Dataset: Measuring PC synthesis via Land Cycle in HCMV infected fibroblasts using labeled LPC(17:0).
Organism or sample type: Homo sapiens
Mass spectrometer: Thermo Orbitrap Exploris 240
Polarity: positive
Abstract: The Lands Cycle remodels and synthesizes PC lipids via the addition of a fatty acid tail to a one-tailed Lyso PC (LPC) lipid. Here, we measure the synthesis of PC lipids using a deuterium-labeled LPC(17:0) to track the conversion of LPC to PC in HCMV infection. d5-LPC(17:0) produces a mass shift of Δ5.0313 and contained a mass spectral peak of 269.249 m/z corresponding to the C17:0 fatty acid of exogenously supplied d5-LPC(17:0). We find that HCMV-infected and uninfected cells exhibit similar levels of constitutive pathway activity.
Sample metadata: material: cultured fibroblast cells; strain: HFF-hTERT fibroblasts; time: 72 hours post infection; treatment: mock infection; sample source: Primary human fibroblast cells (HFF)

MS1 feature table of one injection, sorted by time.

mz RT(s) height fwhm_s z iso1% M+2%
503.3557 720 8.7e4 5 - - -
680.6334 720 8.6e4 4 - - -
962.8932 720 8.3e4 8 - - -
558.4211 720 7.3e4 59 - - -
1528.3244 720 7.2e4 5 1 113 73
214.2166 720 5.9e4 25 - - -
948.8011 721 3.4e5 6 1 81 -
1032.8955 721 2.3e5 6 1 77 -
722.6809 721 2.0e5 4 1 57 -
572.4368 721 1.7e5 18 - - -
1282.1427 721 1.6e5 4 1 108 -
712.6966 721 1.4e5 6 - - -
947.7295 721 1.2e5 9 - - -
891.7413 721 9.5e4 13 - - -
882.7516 721 9.2e4 9 - - -
953.7570 721 9.1e4 6 1 93 -
678.6180 721 9.0e4 5 1 52 -
739.5617 721 8.7e4 6 - - -
683.5737 721 8.0e4 3 - - -
649.5916 721 6.6e4 6 - - -
728.5581 721 6.2e4 6 - - -
512.2643 721 6.2e4 9 - - -
895.7151 722 3.0e5 8 1 52 21
506.4203 722 6.1e4 20 - - -
633.5580 722 3.7e5 5 1 55 -
877.7955 723 4.3e5 8 - - -
841.7255 723 4.0e5 5 1 56 24
948.7339 723 6.7e4 8 - - -
916.8324 724 7.5e5 7 1 70 -
429.1455 724 6.8e4 18 - - -
924.8013 724 8.4e5 6 1 73 -
1008.8948 724 7.2e5 5 1 75 22
994.8792 724 2.0e5 4 1 46 -
718.5324 724 6.8e4 19 - - -
929.7569 725 2.2e5 7 1 79 27
675.5501 726 1.3e5 9 1 48 -
1646.4453 726 7.7e4 4 1 157 -
738.7124 727 6.8e5 5 1 59 14
654.6184 727 6.4e5 5 1 50 12
800.7280 727 4.4e5 4 1 73 15
716.6341 727 4.2e5 5 - - -
717.6377 727 3.2e5 3 - - -
721.5894 727 2.4e5 4 1 49 -
724.6966 727 1.4e5 4 - - -
569.3665 727 9.4e4 23 - - -
869.7482 727 8.3e4 8 - - -
1296.1569 727 7.6e4 4 1 104 -
696.6653 727 7.4e4 5 - - -
883.7155 727 6.0e4 8 - - -
921.7304 727 2.1e5 8 - - -
970.8794 729 8.1e5 10 1 65 -
942.8481 729 4.6e5 9 1 61 -
867.7414 729 3.4e5 8 1 71 -
973.7441 729 7.4e4 8 - - -
497.3815 729 6.6e4 14 - - -
521.4391 729 6.4e4 21 - - -
692.6340 729 9.6e5 11 1 52 12
776.7280 729 8.3e5 10 - - -
697.5894 729 6.4e5 10 1 47 14
742.6497 729 4.9e5 4 1 63 19
826.7434 729 3.3e5 4 1 66 22
747.6050 729 2.3e5 4 1 46 -
922.7337 729 1.5e5 8 - - -
763.7151 729 9.1e4 9 - - -
955.7721 729 6.3e4 11 - - -
1020.8948 729 6.0e4 8 1 76 -
913.8043 730 8.9e4 15 - - -
713.5633 730 7.5e4 9 - - -
845.6995 731 1.1e5 5 1 59 -
897.7141 731 7.4e4 4 - - -
380.3523 731 6.1e4 9 - - -
894.8481 731 6.9e5 5 1 75 25
866.8174 731 3.7e5 5 1 77 17
880.8320 731 1.5e5 5 1 75 -
974.8168 731 6.3e4 15 1 79 -
1034.9109 732 1.7e5 7 - - -
912.8013 732 1.4e5 13 - - -
996.8943 732 9.0e4 23 1 70 -
751.6218 732 8.2e4 9 - - -
546.3596 732 6.0e4 13 - - -
938.8165 732 7.3e4 13 - - -
306.2768 732 6.0e4 31 - - -
889.8047 733 4.1e5 8 - - -
973.8981 733 3.1e5 8 - - -
956.7770 733 6.9e4 6 - - -
777.7313 734 4.9e5 10 1 32 -
762.7123 734 1.6e5 9 - - -
893.7569 734 1.5e5 8 - - -
834.7123 734 1.1e5 19 1 52 -
888.8015 735 5.9e5 9 - - -
764.7281 735 1.5e5 5 1 63 -
1322.1744 735 1.4e5 4 1 117 -
734.6809 735 9.7e4 9 - - -
680.6341 736 1.5e5 7 1 55 -
685.5895 736 1.1e5 6 1 60 -
892.8327 736 8.0e5 6 1 68 -
871.7152 736 2.4e5 6 1 66 26
923.7284 736 1.4e5 5 1 63 -
750.6185 736 1.4e5 22 - - -
551.5032 736 8.9e4 12 - - -
578.5223 736 7.4e4 9 - - -
470.3686 736 6.8e4 18 - - -
1351.2964 737 5.7e5 3 1 89 55
712.6967 737 5.1e5 4 1 63 11
1896.7405 737 4.8e5 3 1 150 95
684.6655 737 3.9e5 4 1 47 -
1480.3250 737 3.9e5 4 1 83 60
906.8478 737 3.8e5 6 1 74 -
1250.1764 737 3.7e5 3 1 108 51
663.5477 737 1.7e5 5 1 54 -
1318.2223 737 1.5e5 3 - - -
1309.2498 737 1.1e5 4 1 82 -
626.2340 737 1.0e5 16 - - -
940.7186 737 7.8e4 8 - - -
906.2594 737 6.9e4 65 - - -
1891.7857 737 1.9e5 3 1 131 -
698.6813 737 1.3e5 4 - - -
1338.2832 737 1.1e5 3 - - -
1289.1358 737 9.6e4 3 - - -
718.6498 738 6.6e5 5 1 63 15
802.7436 738 3.5e5 6 1 79 21
723.6051 738 2.8e5 5 1 48 -
517.4466 738 9.6e4 350 - - -
1037.8507 738 9.2e4 4 1 62 -
1349.1924 738 8.5e4 3 - - -
1506.3418 739 2.1e5 4 1 90 55
531.4615 739 7.3e4 45 - - -
1298.1741 739 8.5e5 4 1 101 53
1923.7610 739 2.2e5 3 1 53 -
1293.2182 740 7.6e5 3 1 115 50
897.7308 740 2.5e5 8 1 65 -
1948.7723 740 1.8e5 2 1 163 109
577.5189 740 1.4e5 9 - - -
1532.3574 741 3.6e5 5 1 129 83
950.8168 741 3.3e5 6 1 71 -
933.8670 741 3.1e5 8 - - -
1721.4659 741 1.3e5 3 1 147 -
1377.3128 741 1.1e5 4 1 111 -
462.1464 741 7.1e4 13 - - -
229.1950 741 5.9e4 7 - - -
949.7444 741 1.4e5 5 1 70 -
1035.9149 741 1.2e5 5 - - -
440.3582 741 8.8e4 16 - - -
467.2620 741 8.3e4 16 - - -
759.5708 741 7.9e4 7 - - -
704.5163 741 7.1e4 17 - - -
428.1760 741 6.7e4 14 - - -
762.2187 742 1.1e5 7 - - -
313.2891 742 9.4e4 4 - - -
803.5473 742 8.7e4 6 - - -
1058.9113 742 8.1e4 4 - - -
203.1795 742 7.2e4 3 - - -
926.8168 742 8.2e5 13 - - -
1974.7863 742 7.9e5 4 1 115 89
838.7857 742 5.8e5 8 1 61 22
1403.3274 742 4.7e5 4 1 117 63
689.5632 742 4.0e5 7 1 54 13
724.6966 742 3.9e5 6 1 67 -
1969.8337 742 3.8e5 3 1 143 -
1302.2074 742 3.3e5 4 1 91 52
741.5768 742 3.2e5 6 1 53 -
1020.9543 742 2.8e5 4 1 28 -
651.6073 742 2.5e5 4 1 35 -
1019.9509 742 2.4e5 4 - - -
1340.1638 742 2.2e5 5 1 82 44
243.2106 742 2.1e5 4 - - -
923.8819 742 1.9e5 9 - - -
682.6498 742 1.8e5 6 1 55 -
257.2264 742 1.4e5 4 - - -
880.8131 742 1.4e5 4 - - -
1063.8663 742 1.3e5 6 1 80 -
906.8627 742 1.3e5 3 - - -
287.2733 742 1.3e5 6 - - -
750.7123 742 1.2e5 8 - - -
735.5597 742 1.2e5 4 1 57 -
1535.3654 742 1.2e5 4 - - -
603.5342 742 1.1e5 8 1 45 -
674.5044 742 1.0e5 9 - - -
1361.2795 742 9.3e4 4 1 121 -
750.5586 742 9.3e4 9 - - -
285.2574 742 9.2e4 4 - - -
964.9073 742 9.2e4 8 - - -
809.5637 742 9.1e4 6 - - -
215.1794 742 8.7e4 5 - - -
1346.2483 742 8.5e4 6 1 100 -
1393.1817 742 8.1e4 4 - - -
341.2687 742 8.0e4 29 - - -
977.8353 742 8.0e4 12 - - -
454.3971 742 6.3e4 24 - - -
758.5677 743 1.9e5 6 - - -
259.2419 743 1.0e5 8 - - -
731.5474 743 9.6e4 6 - - -
700.2535 743 9.1e4 52 - - -
335.2792 743 6.0e4 9 - - -
927.8201 744 5.3e5 14 - - -
706.6497 744 1.7e5 5 1 52 -
790.7428 744 1.3e5 4 1 50 -
1307.2344 744 1.2e5 4 1 78 -
1558.3718 744 1.1e5 5 1 105 45
711.6052 744 6.6e4 4 - - -
